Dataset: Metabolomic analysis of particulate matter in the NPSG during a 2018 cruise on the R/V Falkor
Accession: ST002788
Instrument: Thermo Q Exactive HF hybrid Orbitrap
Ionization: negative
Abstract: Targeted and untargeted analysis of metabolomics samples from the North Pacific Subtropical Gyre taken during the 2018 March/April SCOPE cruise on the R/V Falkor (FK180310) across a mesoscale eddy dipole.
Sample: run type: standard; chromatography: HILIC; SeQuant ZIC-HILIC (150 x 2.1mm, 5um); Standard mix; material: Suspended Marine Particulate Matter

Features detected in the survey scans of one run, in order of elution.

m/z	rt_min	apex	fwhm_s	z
146.024	19.36	1.2e5	29	-
258.921	19.39	1.1e5	9	-
61.017	19.41	5.7e5	5	-
174.974	19.42	1.2e5	43	-
216.089	19.44	2.2e5	20	-
133.059	19.44	1.8e5	18	-
176.046	19.44	1.4e5	24	-
149.035	19.44	1.1e5	18	-
156.056	19.44	1.1e5	8	-
165.041	19.45	1.0e5	8	-
61.036	19.48	2.5e5	18	-
227.270	19.48	1.9e5	15	-
119.060	19.48	1.1e5	18	-
125.035	19.50	4.8e5	15	-
61.009	19.50	1.9e5	50	-
112.039	19.50	1.0e5	17	-
139.050	19.53	2.1e5	13	-
339.905	19.53	1.5e5	29	-
107.037	19.53	1.4e5	22	-
151.050	19.53	1.3e5	9	-
76.987	19.53	1.1e5	7	-
61.002	19.55	5.3e5	6	-
111.019	19.56	3.8e5	10	-
69.008	19.56	3.0e5	27	-
178.062	19.56	2.3e5	26	-
127.050	19.56	2.2e5	17	-
184.062	19.56	1.8e5	12	-
179.057	19.56	1.8e5	31	-
185.082	19.56	1.7e5	40	-
225.089	19.56	1.6e5	18	-
217.073	19.56	1.6e5	14	-
76.003	19.56	1.6e5	7	-
108.039	19.56	1.4e5	37	-
159.030	19.56	1.4e5	6	-
158.046	19.56	1.2e5	8	-
151.062	19.56	1.1e5	6	-
186.933	19.58	1.9e5	33	-
171.138	19.58	1.5e5	28	-
210.078	19.59	1.3e5	6	-
76.969	19.59	1.1e5	6	-
189.078	19.61	4.7e5	15	-
248.922	19.61	2.2e5	14	-
228.089	19.61	1.5e5	20	-
96.969	19.61	1.2e5	13	-
110.024	19.62	1.2e5	17	-
156.056	19.62	1.1e5	5	-
304.921	19.64	1.2e5	15	-
61.010	19.65	1.7e5	12	-
322.919	19.68	1.1e5	31	-
61.017	19.70	6.4e5	8	-
226.054	19.70	1.3e5	16	-
233.191	19.70	1.0e5	7	-
172.976	19.72	3.8e5	111	-
191.057	19.73	1.8e5	31	-
161.082	19.73	1.5e5	23	-
185.082	19.73	1.4e5	8	-
116.933	19.73	1.3e5	13	-
135.030	19.73	1.2e5	22	-
115.029	19.73	1.1e5	8	-
60.967	19.75	3.9e5	10	-
173.977	19.75	1.3e5	13	-
200.094	19.75	1.1e5	21	-
158.035	19.75	1.1e5	6	-
98.035	19.76	1.3e5	10	-
84.019	19.76	1.0e5	11	-
159.067	19.78	4.6e5	34	-
67.029	19.78	2.2e5	10	-
213.073	19.78	1.5e5	19	-
160.062	19.78	1.4e5	20	-
94.004	19.78	1.3e5	6	-
126.030	19.78	1.2e5	11	-
164.082	19.78	1.2e5	6	-
183.067	19.78	1.2e5	6	-
200.057	19.78	1.1e5	6	-
61.003	19.79	4.3e5	8	-
257.921	19.79	1.5e5	45	-
166.957	19.81	1.9e5	15	-
188.057	19.82	1.3e5	18	-
115.039	19.84	2.1e5	27	-
105.935	19.84	1.7e5	23	-
144.975	19.84	1.6e5	55	-
265.911	19.84	1.2e5	17	-
114.985	19.85	1.0e5	9	-
61.027	19.87	2.8e5	36	-
127.039	19.87	1.1e5	17	-
96.969	19.87	1.1e5	44	-
89.023	19.88	1.7e5	23	-
158.007	19.88	1.2e5	8	-
99.044	19.88	1.1e5	50	-
171.067	19.90	7.6e5	5	-
60.869	19.90	5.8e5	12	-
90.009	19.90	4.1e5	6	-
160.051	19.90	3.9e5	16	-
161.046	19.90	3.8e5	4	-
173.046	19.90	3.7e5	6	-
144.056	19.90	3.7e5	4	-
164.046	19.90	3.2e5	17	-
174.067	19.90	3.1e5	6	-
89.013	19.90	2.6e5	10	-
193.073	19.90	2.4e5	8	-
